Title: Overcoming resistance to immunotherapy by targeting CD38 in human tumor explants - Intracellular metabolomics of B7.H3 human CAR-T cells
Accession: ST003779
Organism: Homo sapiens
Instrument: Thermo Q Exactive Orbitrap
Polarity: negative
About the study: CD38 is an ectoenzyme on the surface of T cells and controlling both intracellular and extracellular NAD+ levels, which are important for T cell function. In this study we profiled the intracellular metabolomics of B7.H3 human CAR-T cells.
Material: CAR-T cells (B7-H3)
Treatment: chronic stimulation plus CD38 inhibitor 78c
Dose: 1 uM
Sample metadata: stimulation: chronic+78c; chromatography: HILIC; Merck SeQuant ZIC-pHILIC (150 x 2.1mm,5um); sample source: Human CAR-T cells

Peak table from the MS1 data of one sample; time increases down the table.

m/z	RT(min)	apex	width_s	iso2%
174.012	9.82	2.1e5	47	-
332.060	9.82	1.6e5	9	-
153.066	9.82	1.6e5	20	-
215.019	9.84	6.4e5	22	-
78.959	9.84	6.3e5	13	-
110.985	9.84	4.4e5	9	-
249.061	9.84	3.5e5	14	-
377.072	9.84	3.4e5	28	-
262.056	9.84	2.8e5	16	-
145.999	9.84	2.6e5	6	-
276.072	9.84	2.2e5	13	-
198.040	9.84	1.8e5	45	-
410.102	9.84	1.7e5	16	-
305.051	9.85	9.8e5	46	-
107.066	9.85	7.7e5	10	-
337.062	9.85	7.4e5	10	-
154.027	9.85	5.7e5	12	-
333.046	9.85	5.5e5	16	-
159.030	9.85	4.6e5	14	-
181.061	9.85	4.3e5	15	-
292.067	9.85	4.0e5	12	-
250.019	9.85	3.8e5	12	-
208.020	9.85	2.9e5	16	-
211.072	9.85	2.8e5	13	-
163.051	9.85	2.2e5	12	-
498.147	9.85	2.2e5	8	-
218.066	9.85	2.1e5	9	-
397.114	9.85	2.0e5	9	-
186.025	9.85	1.7e5	12	-
134.049	9.87	1.0e6	9	-
290.051	9.87	9.1e5	10	-
329.111	9.87	8.3e5	8	-
321.094	9.87	5.8e5	9	-
159.041	9.87	5.7e5	22	-
147.043	9.87	5.4e5	8	-
351.093	9.87	4.8e5	13	-
151.051	9.87	4.2e5	12	-
228.051	9.87	2.9e5	13	-
232.046	9.87	2.4e5	21	-
331.055	9.87	2.3e5	9	-
293.098	9.87	2.3e5	24	-
273.072	9.87	2.1e5	31	-
343.076	9.87	2.0e5	10	-
232.082	9.87	1.8e5	8	-
520.128	9.87	1.8e5	7	-
338.073	9.87	1.7e5	15	-
321.082	9.87	1.7e5	23	-
257.041	9.87	1.6e5	10	-
275.040	9.89	1.5e6	29	5
130.051	9.89	1.3e6	9	-
409.098	9.89	1.2e6	16	-
122.985	9.89	5.5e5	13	-
151.056	9.89	4.3e5	12	-
103.999	9.89	3.6e5	50	-
216.051	9.89	3.4e5	17	-
187.024	9.89	3.3e5	52	-
230.078	9.89	3.0e5	13	-
353.036	9.89	2.7e5	13	-
156.030	9.89	2.5e5	13	-
331.047	9.89	1.9e5	30	-
184.001	9.91	3.8e5	13	-
231.014	9.91	3.4e5	13	-
271.056	9.91	2.5e5	12	-
169.014	9.91	2.2e5	34	-
387.056	9.91	2.2e5	39	-
212.056	9.91	1.8e5	31	-
146.055	9.91	1.7e5	8	-
95.962	9.91	1.7e5	13	-
327.046	9.93	7.8e5	19	-
189.040	9.93	6.5e5	12	-
162.040	9.93	4.7e5	30	-
274.056	9.93	4.5e5	20	-
146.041	9.93	4.4e5	3	-
320.010	9.93	2.5e5	13	-
182.009	9.93	2.1e5	13	-
381.068	9.93	1.9e5	30	-
342.960	9.93	1.9e5	27	-
265.056	9.95	5.1e5	22	-
178.035	9.95	2.2e5	25	-
267.071	9.95	2.1e5	13	-
194.905	9.95	1.7e5	37	-
331.066	9.95	1.6e5	17	-
282.993	9.95	1.6e5	37	-
301.065	9.97	4.6e5	7	-
300.048	9.97	3.1e5	13	-
210.972	9.97	1.9e5	34	-
363.056	9.99	1.8e5	20	-
480.183	10.01	2.9e5	12	-
119.017	10.01	1.7e5	8	-
153.030	10.01	1.6e5	13	-
154.012	10.03	8.1e5	8	-
287.049	10.03	4.6e5	7	-
159.022	10.03	3.6e5	9	-
292.060	10.03	3.3e5	7	-
334.125	10.03	3.3e5	10	-
188.067	10.03	3.2e5	17	-
92.047	10.03	2.0e5	13	-
346.039	10.03	1.6e5	5	-
335.061	10.05	3.8e5	16	-
371.974	10.05	3.6e5	27	-
136.037	10.05	3.4e5	10	-
411.058	10.05	3.0e5	9	-
459.007	10.05	3.0e5	20	-
433.079	10.05	2.9e5	20	-
326.025	10.05	2.6e5	8	-
213.001	10.05	2.3e5	10	-
362.052	10.05	1.6e5	9	-
88.040	10.07	5.4e5	13	-
144.006	10.07	4.5e5	30	-
212.020	10.07	4.5e5	13	-
288.949	10.07	2.6e5	24	-
304.043	10.07	2.3e5	7	-
118.051	10.07	2.2e5	13	-
274.979	10.07	2.1e5	10	-
248.983	10.09	8.0e5	9	-
102.019	10.09	4.6e5	27	-
466.001	10.09	4.0e5	12	-
326.960	10.09	3.8e5	8	-
193.061	10.09	3.3e5	10	-
134.047	10.09	3.2e5	12	-
319.030	10.09	2.7e5	15	-
317.027	10.09	2.5e5	9	-
386.978	10.09	2.4e5	7	-
324.086	10.09	2.3e5	7	-
371.018	10.09	2.2e5	7	-
360.037	10.09	2.2e5	10	-
221.030	10.09	2.2e5	32	-
385.015	10.09	2.1e5	8	-
447.990	10.09	1.9e5	13	-
225.051	10.09	1.8e5	17	-
179.019	10.09	1.7e5	50	-
374.053	10.09	1.6e5	17	-
239.140	10.09	1.6e5	54	-
503.998	10.09	1.6e5	12	-
259.056	10.11	9.1e5	12	-
343.020	10.11	7.3e5	7	-
346.055	10.11	6.8e5	16	-
192.988	10.11	5.4e5	10	-
333.074	10.11	3.9e5	9	19
477.068	10.11	3.8e5	15	-
212.962	10.11	3.1e5	10	-
332.038	10.11	2.9e5	8	-
365.001	10.11	2.6e5	7	-
164.048	10.11	2.5e5	9	-
335.090	10.11	2.4e5	13	-
620.020	10.11	2.4e5	8	-
290.967	10.11	1.8e5	10	-
289.056	10.11	1.8e5	27	-
352.069	10.11	1.7e5	12	-
272.041	10.11	1.7e5	16	-
598.036	10.11	1.6e5	7	-
448.102	10.11	1.6e5	12	-
336.069	10.12	9.5e5	7	-
395.063	10.12	9.0e5	15	-
344.055	10.12	3.7e5	8	-
243.025	10.12	3.1e5	15	-
306.063	10.12	3.1e5	13	-
291.035	10.12	3.0e5	32	-
350.053	10.12	2.9e5	12	-
394.067	10.12	2.2e5	14	-
380.034	10.12	1.9e5	12	-
247.093	10.14	7.9e5	13	-
358.051	10.14	6.7e5	10	-
448.003	10.14	4.0e5	14	-
271.104	10.14	3.7e5	13	-
164.048	10.14	3.5e5	12	-
283.066	10.14	3.1e5	21	-
461.073	10.14	2.6e5	30	-
377.053	10.14	1.9e5	14	-
428.026	10.16	7.1e5	15	-
199.024	10.16	5.5e5	21	-
291.083	10.16	4.1e5	12	-
381.030	10.16	3.4e5	20	-
289.020	10.16	3.1e5	14	-
613.071	10.16	2.9e5	12	-
346.007	10.18	1.2e6	17	-
256.046	10.18	8.2e5	13	-
407.083	10.18	2.4e5	38	-
375.057	10.18	1.7e5	17	-
232.924	10.20	7.4e5	27	-
338.021	10.20	4.1e5	12	-
165.053	10.20	2.4e5	14	-
226.030	10.20	2.3e5	16	-
415.998	10.20	2.0e5	13	-
450.105	10.20	1.8e5	14	-
292.891	10.20	1.6e5	16	-
218.030	10.22	1.6e6	69	-
487.099	10.22	1.2e6	12	-
127.999	10.22	9.5e5	44	-
279.083	10.22	4.5e5	12	-
345.011	10.22	3.3e5	15	-
442.962	10.22	3.2e5	23	-
166.998	10.22	2.6e5	12	-
338.090	10.22	2.4e5	16	-
469.083	10.22	2.1e5	15	-
652.164	10.22	1.8e5	9	-
189.056	10.22	1.7e5	16	-
76.970	10.24	1.5e6	131	-
267.033	10.24	7.1e5	15	-
329.120	10.24	4.8e5	13	-
337.089	10.24	4.5e5	12	-
373.084	10.24	3.9e5	13	-
293.051	10.24	3.9e5	36	-
364.985	10.24	3.5e5	29	-
189.051	10.24	2.3e5	38	-
433.062	10.24	2.0e5	12	-
290.011	10.24	1.7e5	15	-
347.007	10.24	1.6e5	16	-
190.052	10.26	5.1e5	16	-
302.051	10.26	4.9e5	24	-
538.147	10.26	4.2e5	8	-
371.046	10.26	3.6e5	19	-
98.024	10.26	3.5e5	27	-
367.076	10.26	3.1e5	12	-
227.019	10.26	2.8e5	13	-
248.038	10.26	2.5e5	17	-
193.035	10.26	2.4e5	12	-
389.057	10.26	2.0e5	15	-
261.024	10.26	1.9e5	22	-
191.009	10.26	1.8e5	10	-
155.035	10.26	1.8e5	13	-
204.036	10.26	1.7e5	13	-
284.973	10.26	1.6e5	9	-
202.035	10.28	3.7e5	8	-
164.050	10.28	3.5e5	7	-
323.028	10.28	3.1e5	12	-
359.087	10.28	2.5e5	9	-
202.012	10.28	2.5e5	19	-
565.111	10.28	2.1e5	9	-
210.028	10.28	1.7e5	8	-
363.072	10.30	1.0e6	20	-
302.533	10.30	9.9e5	13	-
301.067	10.30	8.1e5	12	-
355.051	10.30	3.9e5	20	-
628.057	10.30	3.5e5	12	-
378.065	10.32	8.2e5	12	-
316.064	10.32	7.4e5	10	-
381.083	10.32	5.8e5	13	-
196.025	10.32	4.3e5	14	-
298.054	10.32	2.1e5	8	-
219.050	10.34	1.1e6	10	-
339.056	10.34	4.7e5	16	-
613.141	10.34	4.4e5	13	-
396.076	10.34	4.0e5	12	-
318.094	10.34	3.0e5	10	-
246.109	10.34	2.8e5	16	-
411.077	10.34	1.9e5	8	-
228.051	10.36	9.4e5	14	-
191.026	10.36	4.3e5	10	-
147.023	10.36	2.2e5	10	-
279.035	10.36	2.2e5	13	-
446.074	10.38	3.5e5	13	-
168.990	10.38	2.4e5	7	-
340.026	10.38	2.4e5	9	-
231.050	10.38	2.4e5	18	-
258.038	10.38	2.1e5	8	-
236.105	10.38	1.9e5	35	-
361.017	10.41	4.9e5	9	-
343.041	10.41	2.2e5	17	-
171.139	10.41	1.7e5	46	-
125.900	10.41	1.7e5	42	-
366.989	10.43	2.5e5	19	-
129.023	10.43	2.4e5	10	-
436.053	10.43	2.4e5	16	-
163.051	10.43	2.0e5	13	-
408.991	10.43	2.0e5	36	-
304.989	10.45	3.4e5	20	-
306.968	10.45	3.2e5	21	-
488.022	10.45	2.6e5	20	-
151.051	10.45	2.6e5	19	-
295.995	10.45	2.1e5	24	-
211.072	10.45	1.7e5	14	-
193.014	10.45	1.6e5	10	-
164.980	10.45	1.6e5	23	-
191.028	10.47	6.8e5	20	-
365.053	10.47	5.9e5	21	-
129.024	10.47	4.0e5	22	-
166.043	10.47	3.9e5	21	-
619.038	10.47	3.7e5	13	-
409.071	10.47	3.7e5	14	-
113.005	10.47	3.4e5	10	-
655.059	10.47	2.4e5	16	-
327.046	10.47	2.2e5	9	-
523.040	10.47	2.1e5	14	-
380.051	10.47	2.0e5	16	-
86.033	10.47	1.9e5	21	-
365.010	10.47	1.7e5	17	-
653.022	10.47	1.7e5	17	-
457.023	10.47	1.6e5	16	-
153.984	10.47	1.6e5	8	-
130.998	10.49	8.9e5	21	-
361.038	10.49	8.7e5	19	-
455.084	10.49	7.2e5	10	-
191.010	10.49	7.0e5	15	-
213.001	10.49	6.3e5	23	-
251.017	10.49	5.2e5	17	-
129.014	10.49	3.9e5	16	-
319.047	10.49	3.7e5	15	-
181.061	10.49	3.2e5	13	-
235.026	10.49	3.0e5	7	-
147.038	10.49	2.5e5	12	-
421.002	10.49	2.1e5	19	-
454.088	10.49	1.9e5	13	-
346.046	10.49	1.9e5	17	-
190.948	10.49	1.8e5	23	-
519.073	10.49	1.7e5	7	-
129.058	10.49	1.7e5	19	-
435.058	10.49	1.7e5	20	-
152.035	10.49	1.7e5	41	-
100.988	10.49	1.6e5	6	-
487.019	10.51	1.6e6	19	-
405.028	10.51	1.4e6	21	-
441.049	10.51	1.4e6	16	-
336.104	10.51	1.2e6	22	-
343.028	10.51	1.1e6	21	9
443.013	10.51	1.1e6	13	-
347.042	10.51	8.0e5	16	-
293.996	10.51	6.0e5	27	-
486.023	10.51	4.0e5	16	-
299.038	10.51	3.3e5	21	-
301.017	10.51	3.2e5	17	-
263.017	10.51	2.8e5	15	-
601.069	10.51	2.2e5	9	-
353.052	10.51	2.1e5	15	-
206.996	10.51	1.8e5	22	-
527.012	10.51	1.7e5	13	-
283.057	10.51	1.6e5	9	-
505.030	10.53	1.1e6	15	-
313.003	10.53	9.1e5	43	-
112.012	10.53	6.7e5	19	-
502.979	10.53	6.0e5	13	-
637.049	10.53	5.3e5	15	-
520.989	10.53	4.0e5	13	-
251.003	10.53	3.9e5	17	-
250.986	10.53	3.4e5	27	-
418.043	10.53	3.2e5	17	-
439.012	10.53	2.7e5	16	-
378.036	10.53	2.6e5	22	-
504.033	10.53	2.6e5	16	-
461.023	10.53	2.5e5	12	-
317.050	10.53	2.4e5	34	-
513.016	10.53	2.1e5	14	-
188.986	10.53	2.0e5	32	-
204.998	10.53	2.0e5	41	-
583.059	10.53	1.7e5	10	-
71.014	10.55	1.4e6	14	-
88.012	10.55	7.3e5	21	-
216.019	10.55	4.3e5	16	-
208.046	10.55	3.5e5	17	-
93.034	10.55	1.9e5	55	-
528.130	10.55	1.6e5	14	-
83.014	10.57	1.6e6	21	-
95.980	10.57	1.1e6	200	-
191.029	10.57	7.1e5	14	-
147.036	10.57	5.0e5	21	-
239.016	10.57	4.4e5	12	-
173.026	10.57	2.9e5	15	-
246.027	10.57	1.9e5	10	-
209.040	10.57	1.8e5	19	-
440.997	10.57	1.8e5	10	-
233.006	10.57	1.7e5	24	-
289.000	10.57	1.6e5	14	-
102.027	10.59	6.5e5	20	-
281.027	10.59	6.2e5	22	-
131.023	10.59	5.1e5	19	-
417.051	10.59	4.0e5	15	-
249.025	10.59	4.0e5	12	-
423.022	10.59	3.4e5	10	-
228.996	10.59	2.9e5	14	-
312.007	10.59	2.7e5	41	-
189.020	10.59	2.4e5	12	-
422.026	10.59	2.0e5	6	-
394.041	10.59	2.0e5	24	-
413.014	10.59	1.9e5	19	-
293.012	10.59	1.6e5	22	-
73.029	10.61	1.5e6	16	-
379.032	10.61	1.1e6	14	-
341.072	10.61	5.8e5	35	-
179.019	10.61	2.3e5	12	-
269.012	10.61	2.2e5	7	-
421.023	10.61	2.1e5	13	-
138.987	10.61	1.9e5	111	-
124.019	10.61	1.9e5	10	-
469.009	10.61	1.7e5	20	-
283.007	10.61	1.7e5	17	-
116.035	10.61	1.6e5	36	-
397.042	10.63	8.7e5	13	53
381.048	10.63	5.9e5	22	-
168.954	10.63	2.9e5	22	-
116.983	10.65	4.4e5	30	-
396.046	10.65	2.3e5	6	-
265.056	10.66	6.2e5	13	-
242.030	10.66	6.2e5	17	-
223.024	10.66	4.2e5	14	-
285.025	10.66	4.2e5	13	-
372.970	10.68	1.3e6	79	-
245.971	10.70	2.3e5	16	-
192.972	10.70	2.3e5	30	-
389.985	10.72	3.9e5	53	-
241.035	10.72	2.0e5	30	-
